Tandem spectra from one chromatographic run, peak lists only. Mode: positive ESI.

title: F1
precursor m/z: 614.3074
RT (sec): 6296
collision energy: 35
m/z (Th) | Abundance
:-: | :-:
595.5406 | 100
347.1213 | 33
596.5279 | 31
567.7087 | 27
555.6432 | 21
539.3945 | 16
553.7380 | 13
409.3185 | 12
441.3628 | 11
425.3503 | 11
483.3766 | 10
568.8721 | 9
525.3405 | 9
594.9034 | 8
556.8386 | 7
550.4661 | 7
411.1996 | 7
471.2603 | 7
552.9554 | 6
535.1910 | 6
519.2309 | 6
554.7177 | 6
393.4122 | 6
225.1678 | 5
526.7310 | 5
367.3035 | 5
369.2922 | 5
585.7044 | 5
END

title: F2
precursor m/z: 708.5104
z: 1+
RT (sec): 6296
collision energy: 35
m/z (Th) | Abundance
:-: | :-:
690.5638 | 100
675.5964 | 69
689.7040 | 62
546.7358 | 51
651.2877 | 43
649.7704 | 43
663.0656 | 41
493.8130 | 41
419.4987 | 40
591.8724 | 40
672.5577 | 34
676.3666 | 31
593.4459 | 30
691.6197 | 29
409.2524 | 27
590.8683 | 27
451.1130 | 26
338.2311 | 26
632.6038 | 26
534.4435 | 26
618.0142 | 25
445.1234 | 23
427.4997 | 21
526.5662 | 20
447.7567 | 19
509.7960 | 19
578.6983 | 19
547.6971 | 19
END

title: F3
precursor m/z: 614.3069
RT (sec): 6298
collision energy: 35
m/z (Th) | Abundance
:-: | :-:
595.4243 | 100
596.3604 | 42
347.1696 | 32
567.5870 | 20
553.6871 | 20
556.9354 | 12
569.5259 | 10
568.7758 | 10
525.6076 | 10
555.6635 | 9
577.5388 | 9
293.0432 | 9
537.6052 | 8
541.6209 | 8
498.4576 | 8
581.6440 | 8
527.6264 | 7
564.7214 | 7
439.3416 | 7
367.2825 | 7
552.9473 | 6
497.2733 | 6
549.5761 | 6
564.0251 | 6
539.3768 | 6
550.5977 | 6
441.2180 | 6
509.8135 | 6
END

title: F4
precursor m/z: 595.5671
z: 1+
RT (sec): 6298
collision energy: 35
m/z (Th) | Abundance
:-: | :-:
576.7311 | 100
577.6669 | 47
330.3535 | 12
535.4661 | 4
549.4899 | 3
578.6974 | 3
331.3143 | 2
340.3644 | 2
312.6883 | 2
END

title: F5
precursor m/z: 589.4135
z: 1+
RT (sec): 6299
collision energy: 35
m/z (Th) | Abundance
:-: | :-:
571.6382 | 100
570.5342 | 19
411.3314 | 18
347.3783 | 11
543.5045 | 9
263.2614 | 9
553.5743 | 9
529.6093 | 9
393.2765 | 8
527.5007 | 7
531.5447 | 7
437.4304 | 6
486.5381 | 6
245.2056 | 5
261.2097 | 5
375.2396 | 4
203.2510 | 4
363.2772 | 4
365.2897 | 4
373.3447 | 3
433.4161 | 3
561.4235 | 3
313.3798 | 3
387.2265 | 3
407.3984 | 3
530.6620 | 3
394.4197 | 3
489.5392 | 3
END

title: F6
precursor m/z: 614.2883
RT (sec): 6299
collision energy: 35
m/z (Th) | Abundance
:-: | :-:
595.4664 | 100
347.2783 | 20
596.5740 | 20
567.6592 | 17
555.4659 | 17
581.4224 | 14
425.4065 | 13
369.3293 | 12
525.5239 | 11
568.3961 | 11
569.7898 | 10
553.5453 | 10
515.1826 | 10
439.1117 | 9
483.3265 | 8
556.4199 | 7
539.3362 | 7
541.4410 | 7
411.4876 | 7
554.4783 | 7
431.2601 | 7
527.0117 | 6
494.3495 | 6
329.2554 | 6
453.0443 | 6
481.5081 | 6
535.7855 | 6
564.2288 | 6
END

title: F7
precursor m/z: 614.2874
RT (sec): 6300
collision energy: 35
m/z (Th) | Abundance
:-: | :-:
595.7324 | 100
582.0079 | 79
223.1687 | 70
445.3334 | 63
578.9776 | 51
303.2690 | 48
385.2455 | 44
347.3754 | 43
578.3707 | 42
348.0888 | 41
230.9461 | 40
368.0399 | 40
539.4659 | 35
439.3749 | 29
309.3137 | 28
424.6734 | 27
407.0306 | 22
441.4965 | 22
503.3688 | 22
292.3162 | 21
449.5148 | 20
280.3080 | 18
443.3718 | 11
225.1432 | 9
END

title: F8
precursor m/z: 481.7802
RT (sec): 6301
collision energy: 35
m/z (Th) | Abundance
:-: | :-:
463.4422 | 100
460.8965 | 27
423.2475 | 19
410.7124 | 18
464.3335 | 17
208.1496 | 16
407.4991 | 16
397.3302 | 15
316.2034 | 12
180.9898 | 12
137.9079 | 12
453.9128 | 10
335.2576 | 10
292.9622 | 8
421.1786 | 5
END

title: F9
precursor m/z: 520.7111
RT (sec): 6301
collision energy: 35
m/z (Th) | Abundance
:-: | :-:
503.5826 | 100
504.2173 | 98
475.6585 | 84
334.3020 | 63
460.2761 | 55
281.3286 | 43
437.3594 | 30
346.2053 | 26
502.6548 | 25
173.1324 | 23
209.0538 | 20
293.1649 | 19
224.9957 | 14
177.1249 | 12
324.3071 | 11
END

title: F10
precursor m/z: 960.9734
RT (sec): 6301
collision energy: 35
m/z (Th) | Abundance
:-: | :-:
400.6875 | 100
697.4866 | 77
893.1288 | 60
END

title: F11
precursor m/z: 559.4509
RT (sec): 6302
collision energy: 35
m/z (Th) | Abundance
:-: | :-:
541.4249 | 100
484.5393 | 84
407.0322 | 76
289.2765 | 61
391.3236 | 56
501.1712 | 53
385.4629 | 50
501.8425 | 37
281.1721 | 37
517.5480 | 33
527.4067 | 30
307.2419 | 27
531.7076 | 23
513.8788 | 21
219.1375 | 21
542.3161 | 20
END

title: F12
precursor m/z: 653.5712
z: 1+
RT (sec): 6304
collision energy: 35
m/z (Th) | Abundance
:-: | :-:
637.0908 | 100
415.0598 | 43
634.7787 | 36
548.9687 | 24
617.2682 | 23
355.1630 | 20
635.6796 | 18
525.6204 | 17
630.9129 | 12
605.3148 | 11
621.9467 | 11
605.9929 | 11
459.3430 | 11
276.9747 | 10
201.0341 | 10
569.2403 | 9
313.2321 | 9
356.9951 | 9
552.7812 | 9
474.9944 | 9
607.3989 | 8
526.7630 | 8
618.3402 | 8
621.1234 | 8
255.0469 | 7
589.4171 | 7
612.3983 | 7
316.7590 | 7
END

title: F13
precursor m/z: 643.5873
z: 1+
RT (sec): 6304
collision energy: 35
m/z (Th) | Abundance
:-: | :-:
625.3229 | 100
615.8880 | 40
597.3679 | 31
602.1769 | 27
627.9259 | 26
558.4764 | 25
616.5617 | 22
599.0307 | 21
630.5725 | 20
492.5754 | 20
613.9180 | 20
515.5722 | 19
607.6415 | 18
353.0895 | 16
560.5382 | 16
531.1710 | 15
579.3114 | 14
587.8609 | 14
305.9753 | 13
611.3460 | 13
575.3993 | 12
539.1066 | 12
590.0909 | 12
629.7925 | 12
603.4272 | 11
390.6716 | 10
543.3417 | 10
387.2528 | 10
END

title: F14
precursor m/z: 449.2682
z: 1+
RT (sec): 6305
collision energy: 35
m/z (Th) | Abundance
:-: | :-:
433.0866 | 100
337.3044 | 34
431.2991 | 29
440.1033 | 28
335.2039 | 23
407.8352 | 22
440.9088 | 22
421.4482 | 18
328.1567 | 14
391.1690 | 14
299.2875 | 13
426.9280 | 13
389.7101 | 13
422.5016 | 13
319.1763 | 11
365.2627 | 11
311.2059 | 11
347.0552 | 11
330.1736 | 10
417.4591 | 10
309.2774 | 10
427.8954 | 10
400.2842 | 10
418.6809 | 9
413.3089 | 9
351.2862 | 9
410.7567 | 9
430.0268 | 8
END

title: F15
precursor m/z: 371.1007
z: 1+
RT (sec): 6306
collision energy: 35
m/z (Th) | Abundance
:-: | :-:
355.1363 | 100
END

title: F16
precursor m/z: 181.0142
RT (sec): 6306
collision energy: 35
m/z (Th) | Abundance
:-: | :-:
139.9342 | 100
163.0721 | 4
153.0238 | 3
166.1350 | 3
END

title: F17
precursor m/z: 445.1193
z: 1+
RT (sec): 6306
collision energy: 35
m/z (Th) | Abundance
:-: | :-:
429.0340 | 100
341.1311 | 14
427.3454 | 4
END

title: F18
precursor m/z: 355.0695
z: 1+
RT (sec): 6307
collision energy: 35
m/z (Th) | Abundance
:-: | :-:
267.0201 | 100
284.9979 | 20
314.0001 | 7
313.2180 | 6
339.0994 | 5
331.3603 | 4
END

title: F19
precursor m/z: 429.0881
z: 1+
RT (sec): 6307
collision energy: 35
m/z (Th) | Abundance
:-: | :-:
341.1519 | 100
358.6854 | 15
387.8209 | 7
387.0964 | 3
411.2330 | 3
END

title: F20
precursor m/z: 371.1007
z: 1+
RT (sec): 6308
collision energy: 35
m/z (Th) | Abundance
:-: | :-:
355.1490 | 100
329.8391 | 5
END

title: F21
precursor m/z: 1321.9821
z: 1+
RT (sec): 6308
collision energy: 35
m/z (Th) | Abundance
:-: | :-:
1190.1744 | 100
1090.1819 | 63
978.2020 | 29
990.2177 | 28
1078.1553 | 19
878.1880 | 16
766.1833 | 8
866.3176 | 5
1079.2319 | 5
1191.2628 | 4
1091.1814 | 4
958.2815 | 3
1058.2856 | 3
1170.1799 | 3
858.2326 | 3
1070.2664 | 2
746.1880 | 2
END

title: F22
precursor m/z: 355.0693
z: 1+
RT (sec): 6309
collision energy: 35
m/z (Th) | Abundance
:-: | :-:
267.0378 | 100
284.9221 | 23
313.7576 | 15
339.1110 | 4
269.1037 | 2
END

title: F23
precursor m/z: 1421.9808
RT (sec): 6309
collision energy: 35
m/z (Th) | Abundance
:-: | :-:
1290.1525 | 100
1190.1095 | 80
1090.1458 | 52
1078.2106 | 31
978.1276 | 29
1178.1948 | 23
866.1713 | 7
878.2758 | 7
1291.2599 | 5
766.0718 | 5
966.2762 | 4
1191.0610 | 4
979.3218 | 4
958.3719 | 3
1079.0249 | 3
1270.3088 | 3
1070.2324 | 3
1179.2762 | 3
1158.3063 | 2
END

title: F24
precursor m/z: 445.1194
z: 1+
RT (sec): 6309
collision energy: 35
m/z (Th) | Abundance
:-: | :-:
429.1036 | 100
403.9170 | 34
426.8871 | 20
341.1452 | 17
403.2696 | 15
428.4891 | 11
404.8508 | 7
358.7854 | 5
416.3683 | 4
182.0364 | 4
422.4572 | 4
357.6651 | 3
400.4127 | 3
418.0856 | 3
413.3228 | 3
431.2107 | 3
346.0071 | 2
401.2666 | 2
401.9935 | 2
424.9541 | 2
384.0821 | 2
END

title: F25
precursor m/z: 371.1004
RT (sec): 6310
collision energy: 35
m/z (Th) | Abundance
:-: | :-:
355.1325 | 100
329.7783 | 16
347.8762 | 4
353.0098 | 4
354.1298 | 3
330.9506 | 3
352.4020 | 2
END

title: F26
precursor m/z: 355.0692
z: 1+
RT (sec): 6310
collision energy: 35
m/z (Th) | Abundance
:-: | :-:
267.0315 | 100
313.8210 | 38
284.9398 | 19
336.9304 | 9
326.3781 | 9
338.9912 | 6
327.3270 | 2
336.2186 | 2
END

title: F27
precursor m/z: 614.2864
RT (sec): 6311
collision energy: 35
m/z (Th) | Abundance
:-: | :-:
572.8338 | 100
595.7723 | 78
596.6795 | 33
578.3456 | 32
590.5815 | 29
567.3977 | 22
597.7351 | 17
570.1706 | 16
573.6552 | 15
592.9871 | 13
585.3232 | 13
591.5696 | 12
583.3200 | 11
487.1118 | 11
523.7345 | 10
446.2374 | 10
584.4160 | 10
552.9343 | 10
550.5921 | 9
594.2836 | 9
586.4715 | 9
587.7443 | 8
498.2524 | 8
479.8743 | 8
481.1776 | 8
606.1401 | 8
570.9752 | 8
571.8098 | 8
END

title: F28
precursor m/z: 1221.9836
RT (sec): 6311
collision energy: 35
m/z (Th) | Abundance
:-: | :-:
1090.2573 | 100
990.3356 | 54
978.1805 | 26
878.2340 | 22
890.2072 | 13
778.1150 | 8
765.7000 | 7
866.0691 | 7
989.7186 | 6
979.3396 | 5
991.2926 | 4
1202.3442 | 4
779.2959 | 3
1133.3896 | 2
END

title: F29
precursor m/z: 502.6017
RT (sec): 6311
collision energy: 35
m/z (Th) | Abundance
:-: | :-:
484.3585 | 100
461.0446 | 94
459.1424 | 49
485.2870 | 48
461.9036 | 36
475.2829 | 33
466.9581 | 31
478.7906 | 30
395.2680 | 26
487.1143 | 24
474.1965 | 23
479.7682 | 21
477.8336 | 21
472.8286 | 17
457.9746 | 17
447.3144 | 17
456.0246 | 16
439.0337 | 16
446.1872 | 15
237.1592 | 13
470.8382 | 13
486.0997 | 13
413.8661 | 13
488.1113 | 13
466.1212 | 12
396.4667 | 10
394.2766 | 10
403.1689 | 10
END

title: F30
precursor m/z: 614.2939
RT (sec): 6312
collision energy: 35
m/z (Th) | Abundance
:-: | :-:
595.8217 | 100
572.8666 | 80
596.7569 | 62
573.8704 | 40
485.8842 | 28
523.8745 | 25
576.1462 | 24
569.7020 | 24
520.7855 | 23
599.0543 | 22
593.7121 | 22
568.1710 | 21
570.7202 | 21
582.4112 | 20
546.0998 | 19
542.1616 | 19
568.8950 | 18
578.0493 | 17
594.5998 | 17
567.2586 | 17
443.0419 | 17
527.7398 | 16
572.0224 | 16
558.0064 | 16
513.8397 | 16
583.9622 | 15
556.8791 | 15
544.4420 | 15
END

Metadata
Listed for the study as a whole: Petroselinum crispum, blank sample
MS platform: LTQ-FT (Thermo Fisher Scientific)
This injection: treatment: cultivation shelf grown, 15N labeled; cultivar: Paramount; tissue: root; organism: Petroselinum crispum
Study: LC-MS analysis of parsley
Repository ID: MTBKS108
